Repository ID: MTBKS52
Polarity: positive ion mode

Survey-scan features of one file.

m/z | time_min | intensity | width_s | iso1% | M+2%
137.966 | 15.97 | 1.0e1 | 4 | - | -
101.961 | 15.97 | 8.1e0 | 5 | - | -
583.585 | 15.97 | 1.8e1 | 4 | - | -
547.496 | 15.97 | 1.5e1 | 4 | - | -
105.957 | 15.97 | 1.4e1 | 8 | - | -
113.964 | 15.97 | 1.2e1 | 8 | - | -
149.930 | 15.97 | 9.1e0 | 6 | - | -
732.710 | 15.97 | 5.1e0 | 3 | - | -
285.296 | 15.98 | 2.3e1 | 4 | - | -
650.656 | 15.98 | 2.3e1 | 9 | - | -
688.676 | 15.98 | 1.9e1 | 4 | - | -
603.568 | 15.98 | 1.8e1 | 9 | - | -
397.284 | 15.98 | 1.2e1 | 3 | - | -
608.602 | 15.99 | 3.1e1 | 5 | - | -
610.617 | 15.99 | 3.1e1 | 7 | - | -
551.538 | 15.99 | 2.7e1 | 6 | - | -
496.480 | 15.99 | 2.3e1 | 4 | - | -
525.517 | 15.99 | 2.2e1 | 3 | - | -
546.486 | 15.99 | 2.1e1 | 6 | - | -
567.568 | 15.99 | 2.0e1 | 3 | - | -
170.100 | 15.99 | 1.1e1 | 4 | - | -
531.378 | 15.99 | 9.1e0 | 3 | - | -
628.548 | 16.00 | 1.4e1 | 5 | - | -
245.880 | 16.01 | 1.8e1 | 8 | - | -
561.526 | 16.01 | 1.7e1 | 8 | - | -
115.964 | 16.01 | 1.4e1 | 7 | - | -
487.332 | 16.01 | 7.8e0 | 3 | - | -
610.628 | 16.02 | 3.8e1 | 9 | - | -
569.572 | 16.02 | 1.9e1 | 3 | - | -
495.483 | 16.02 | 8.1e0 | 4 | - | -
124.084 | 16.02 | 7.5e0 | 4 | - | -
630.591 | 16.02 | 2.7e1 | 9 | - | -
605.582 | 16.02 | 1.8e1 | 5 | - | -
640.568 | 16.02 | 1.4e1 | 4 | - | -
173.081 | 16.02 | 1.0e1 | 6 | - | -
470.474 | 16.02 | 9.1e0 | 9 | - | -
492.450 | 16.02 | 6.1e0 | 5 | - | -
582.601 | 16.03 | 3.1e1 | 5 | - | -
339.347 | 16.03 | 2.4e1 | 10 | - | -
591.569 | 16.03 | 2.3e1 | 4 | - | -
140.960 | 16.03 | 1.4e1 | 3 | - | -
575.520 | 16.04 | 1.0e1 | 3 | - | -
590.560 | 16.05 | 3.7e1 | 10 | - | -
596.618 | 16.05 | 3.1e1 | 5 | - | -
534.487 | 16.05 | 2.1e1 | 6 | - | -
100.015 | 16.05 | 2.1e1 | 5 | - | -
604.586 | 16.06 | 3.0e1 | 3 | - | -
635.633 | 16.06 | 2.7e1 | 3 | - | -
186.982 | 16.07 | 2.6e1 | 8 | - | -
583.602 | 16.07 | 2.3e1 | 6 | - | -
674.658 | 16.07 | 2.0e1 | 4 | - | -
581.578 | 16.07 | 2.0e1 | 6 | - | -
115.969 | 16.07 | 1.5e1 | 3 | - | -
587.524 | 16.07 | 1.4e1 | 4 | - | -
560.501 | 16.08 | 2.4e1 | 5 | - | -
549.511 | 16.08 | 2.2e1 | 5 | - | -
103.958 | 16.08 | 2.0e1 | 6 | - | -
631.597 | 16.08 | 1.9e1 | 4 | - | -
521.479 | 16.08 | 1.5e1 | 5 | - | -
284.295 | 16.08 | 1.5e1 | 4 | - | -
625.644 | 16.08 | 1.3e1 | 4 | - | -
149.021 | 16.08 | 1.1e1 | 5 | - | -
673.599 | 16.08 | 9.1e0 | 4 | - | -
137.960 | 16.08 | 8.1e0 | 2 | - | -
582.589 | 16.08 | 3.4e1 | 3 | - | -
569.576 | 16.08 | 2.5e1 | 4 | - | -
145.955 | 16.08 | 2.4e1 | 6 | - | -
548.528 | 16.08 | 2.2e1 | 5 | - | -
715.196 | 16.08 | 1.4e1 | 4 | - | -
620.601 | 16.09 | 3.6e1 | 10 | - | -
101.012 | 16.09 | 1.1e1 | 5 | - | -
729.684 | 16.09 | 8.1e0 | 4 | - | -
632.611 | 16.10 | 3.3e1 | 7 | - | -
102.128 | 16.10 | 2.5e1 | 12 | - | -
591.563 | 16.10 | 2.1e1 | 7 | - | -
536.517 | 16.11 | 3.3e1 | 7 | - | -
562.540 | 16.11 | 3.2e1 | 4 | - | -
624.639 | 16.11 | 3.1e1 | 7 | - | -
644.624 | 16.11 | 2.5e1 | 8 | - | -
609.611 | 16.11 | 2.4e1 | 5 | - | -
487.356 | 16.11 | 1.3e1 | 5 | - | -
693.699 | 16.11 | 9.1e0 | 5 | - | -
114.015 | 16.11 | 8.1e0 | 4 | - | -
621.629 | 16.12 | 2.0e1 | 5 | - | -
241.889 | 16.12 | 1.9e1 | 8 | - | -
170.099 | 16.12 | 1.8e1 | 4 | - | -
113.966 | 16.12 | 1.3e1 | 6 | - | -
115.964 | 16.12 | 9.5e0 | 5 | - | -
538.531 | 16.13 | 3.5e1 | 3 | - | -
540.553 | 16.13 | 2.8e1 | 4 | 46 | 64
182.190 | 16.13 | 2.5e1 | 13 | - | -
528.547 | 16.13 | 1.6e1 | 4 | - | -
157.084 | 16.13 | 1.5e1 | 4 | - | -
284.292 | 16.14 | 1.7e1 | 3 | - | -
140.959 | 16.14 | 1.2e1 | 4 | - | -
183.968 | 16.14 | 1.0e1 | 7 | - | -
526.530 | 16.15 | 2.8e1 | 4 | - | -
548.508 | 16.15 | 2.6e1 | 4 | - | -
524.523 | 16.15 | 2.4e1 | 4 | - | -
549.515 | 16.15 | 1.9e1 | 3 | - | -
